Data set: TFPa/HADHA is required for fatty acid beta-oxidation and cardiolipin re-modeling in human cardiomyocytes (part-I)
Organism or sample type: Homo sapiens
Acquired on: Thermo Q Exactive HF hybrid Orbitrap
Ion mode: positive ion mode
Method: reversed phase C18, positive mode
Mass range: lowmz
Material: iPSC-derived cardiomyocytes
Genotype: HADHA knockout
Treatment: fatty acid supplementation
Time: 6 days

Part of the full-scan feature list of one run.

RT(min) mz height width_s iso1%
4.27 200.0737 4.9e5 76 -
4.27 549.4874 1.9e5 4 56
4.27 734.5701 2.2e5 4 57
4.28 859.5331 2.2e6 3 52
4.28 748.5488 1.0e6 6 45
4.28 903.4976 7.9e5 3 52
4.28 447.3831 5.4e5 3 -
4.28 371.2403 2.1e5 9 -
4.29 776.5199 1.1e6 4 50
4.29 726.5047 4.5e5 5 47
4.29 875.6531 2.2e5 3 -
4.30 547.5196 1.4e6 3 39
4.30 214.1015 7.7e5 5 -
4.31 325.2202 8.9e5 22 -
4.31 365.3049 2.5e5 4 -
4.32 478.3889 1.3e6 22 35
4.32 800.5818 6.6e5 3 40
4.32 929.5124 6.6e5 5 52
4.32 492.4045 6.5e5 15 -
4.32 760.5848 6.3e5 4 53
4.33 132.1382 4.8e5 34 -
4.33 810.6003 2.6e5 6 -
4.33 711.5407 2.4e5 4 -
4.33 774.5646 2.5e6 3 46
4.33 445.3673 2.0e5 3 -
4.34 575.5033 1.8e6 4 40
4.34 852.5594 1.3e6 4 47
4.34 236.1675 9.9e5 23 -
4.34 708.5535 8.4e5 3 39
4.34 835.5328 5.9e5 4 60
4.34 857.5150 4.8e5 4 54
4.34 188.0547 3.8e5 24 -
4.34 742.5375 3.6e5 3 50
4.35 721.5855 1.1e6 3 46
4.35 816.5748 1.1e6 5 57
4.35 840.5736 2.8e5 4 -
4.35 184.0732 2.0e5 3 -
4.36 363.2891 7.2e5 5 21
4.36 182.6311 6.1e5 3 -
4.36 182.6364 4.1e5 3 -
4.36 784.5121 4.0e5 5 61
4.36 182.8819 2.8e5 3 -
4.36 242.1206 2.7e5 23 -
4.36 930.6044 2.4e5 4 56
4.37 752.5198 2.3e6 4 49
4.37 830.5691 1.6e6 4 55
4.37 747.6015 7.0e5 4 50
4.37 187.0615 5.9e5 24 -
4.37 821.5308 5.1e5 7 50
4.37 799.5475 4.3e5 5 39
4.37 212.0741 3.0e5 28 -
4.37 159.0303 6.0e5 26 -
4.37 716.2291 3.5e5 3 -
4.37 717.2305 3.2e5 2 64
4.40 135.0837 4.8e5 9 -
4.40 559.5199 2.5e5 3 40
4.40 214.0705 2.3e5 12 -
4.40 801.5844 1.9e5 3 -
4.41 601.5188 1.7e6 3 39
4.41 436.3418 1.5e6 21 -
4.41 878.5750 1.4e6 4 56
4.41 380.2793 1.4e6 23 -
4.41 883.5303 1.2e6 3 45
4.41 861.5482 6.6e5 4 48
4.41 352.2481 4.7e5 22 22
4.41 187.0575 4.1e5 23 -
4.41 464.3731 2.8e5 6 20
4.41 393.2899 2.7e5 15 -
4.41 782.4947 2.0e5 4 50
4.42 366.2637 2.4e6 24 25
4.42 856.5847 8.1e5 3 57
4.42 810.5272 5.5e5 4 50
4.42 905.5124 3.9e5 3 55
4.42 712.4915 2.8e5 3 41
4.42 435.3215 2.0e5 12 -
4.42 928.5897 1.9e5 6 -
4.42 371.2402 1.9e5 5 -
4.43 760.5122 8.0e5 4 50
4.43 692.5226 5.4e5 3 39
4.43 493.4081 2.4e5 13 -
4.43 283.2744 2.2e5 20 -
4.43 836.5415 1.9e5 5 42
4.44 214.0738 4.2e5 13 -
4.44 195.1226 2.3e5 21 -
4.45 413.2661 1.2e6 12 28
4.45 214.1018 7.6e5 14 -
4.45 323.1964 3.6e5 7 -
4.45 381.2829 3.5e5 23 -
4.45 228.1048 3.4e5 25 -
4.45 317.1146 3.0e5 8 -
4.45 531.4078 2.0e5 6 -
4.45 214.9529 1.8e5 3 -
4.46 741.5522 8.6e5 4 40
4.46 481.4727 2.8e5 4 -
4.46 702.5679 2.0e5 3 -
4.46 279.1770 1.9e5 10 -
4.46 214.1089 1.8e5 3 -
4.46 214.0800 8.1e5 19 -
4.47 860.4939 3.4e5 4 72
4.47 790.5333 2.4e5 3 88
4.48 664.5277 1.2e6 3 45
4.48 195.1348 4.2e5 3 -
4.48 201.6386 3.6e5 4 -
4.48 746.5113 2.8e5 3 -
4.48 198.1766 2.8e5 23 -
4.48 815.5436 2.7e5 2 94
4.48 195.1405 2.5e5 4 -
4.48 886.5094 2.4e5 4 -
4.48 201.6446 2.2e5 4 -
4.48 887.5130 2.2e5 4 75
4.48 846.5231 2.0e5 3 -
4.48 804.0438 2.0e5 3 -
4.48 201.8896 1.9e5 4 -
4.48 195.3858 1.9e5 3 -
4.48 844.5238 1.8e5 4 -
4.50 180.1594 4.1e5 136 -
4.51 704.5227 1.8e6 3 -
4.51 766.5598 1.3e6 3 44
4.51 738.5075 1.2e6 3 32
4.51 749.5330 9.6e5 3 34
4.51 771.5150 8.6e5 3 55
4.51 842.5904 6.1e5 3 63
4.51 764.5445 6.1e5 3 53
4.51 786.5295 6.1e5 9 56
4.51 575.5037 5.9e5 4 47
4.51 816.5760 5.5e5 3 65
4.51 189.1349 4.4e5 6 -
4.51 821.5300 3.5e5 5 49
4.51 363.2893 3.4e5 4 -
4.51 900.6035 3.2e5 3 54
4.51 769.4978 3.1e5 3 -
4.51 836.4942 3.0e5 7 53
4.51 189.1403 2.8e5 6 -
4.51 747.5168 2.7e5 4 -
4.51 854.5659 2.7e5 3 66
4.51 464.3733 2.6e5 4 -
4.51 799.5502 2.2e5 1 -
4.51 389.3050 2.1e5 3 -
4.51 706.5288 2.1e5 3 -
4.51 189.3859 2.0e5 6 -
4.51 848.5491 1.9e5 1 -
4.51 808.5095 1.8e5 4 -
4.51 704.7793 1.8e5 5 -
4.51 313.2735 1.1e6 3 22
4.51 793.4958 3.4e5 3 74
4.51 338.2326 2.6e5 22 -
4.51 688.4913 2.0e5 2 -
4.52 847.5467 2.1e5 3 -
4.53 1046.6595 7.2e5 4 42
4.53 1024.6769 4.6e5 3 64
4.53 437.3453 4.5e5 22 -
4.53 385.3463 3.1e5 3 -
4.53 445.3675 1.9e5 6 -
4.54 690.5438 2.5e5 3 38
4.54 728.5807 2.5e5 3 50
4.54 469.3652 2.2e5 4 -
4.54 573.5355 2.1e5 4 -
4.55 904.5910 9.4e5 4 57
4.55 627.5348 9.0e5 4 36
4.55 850.2517 4.7e5 3 -
4.55 887.5645 4.4e5 3 35
4.55 862.5092 3.9e5 3 65
4.55 909.5470 3.6e5 3 50
4.55 768.5169 2.6e5 5 -
4.55 840.6211 2.3e5 2 -
4.55 827.6095 2.2e5 2 -
4.55 790.5609 2.0e5 3 -
4.55 817.0528 2.0e5 2 -
4.56 768.5537 1.8e6 4 54
4.56 195.6387 1.1e6 4 12
4.56 195.6446 6.6e5 4 15
4.56 195.8895 5.0e5 4 -
4.56 1181.7514 4.9e5 4 65
4.56 851.2510 4.4e5 2 -
4.56 805.0521 4.3e5 3 31
4.56 195.8953 3.1e5 3 -
4.56 872.5376 2.8e5 3 60
4.56 794.0613 2.3e5 2 -
4.57 214.0774 9.4e5 33 -
4.57 718.5382 9.0e5 7 -
4.57 852.2512 4.6e5 3 47
4.57 135.0837 4.6e5 10 -
4.57 160.0227 3.5e5 5 -
4.57 279.1410 2.3e5 22 -
4.57 210.0583 1.9e5 4 -
4.58 819.5135 5.5e5 2 59
4.58 770.5602 3.6e5 3 -
4.58 871.5701 3.1e5 2 -
4.58 820.6049 2.0e5 2 -
4.58 765.6117 1.8e5 3 -
4.59 797.5298 2.0e6 2 56
4.59 772.5469 6.5e5 2 56
4.59 734.5687 4.4e5 6 -
4.59 719.5401 3.8e5 6 -
4.59 740.5601 3.7e5 2 -
4.59 765.5603 3.3e5 3 -
4.59 714.5054 2.5e5 7 -
4.59 714.5429 2.0e5 2 -
4.60 794.5321 2.7e5 4 -
4.60 760.5864 3.5e5 3 69
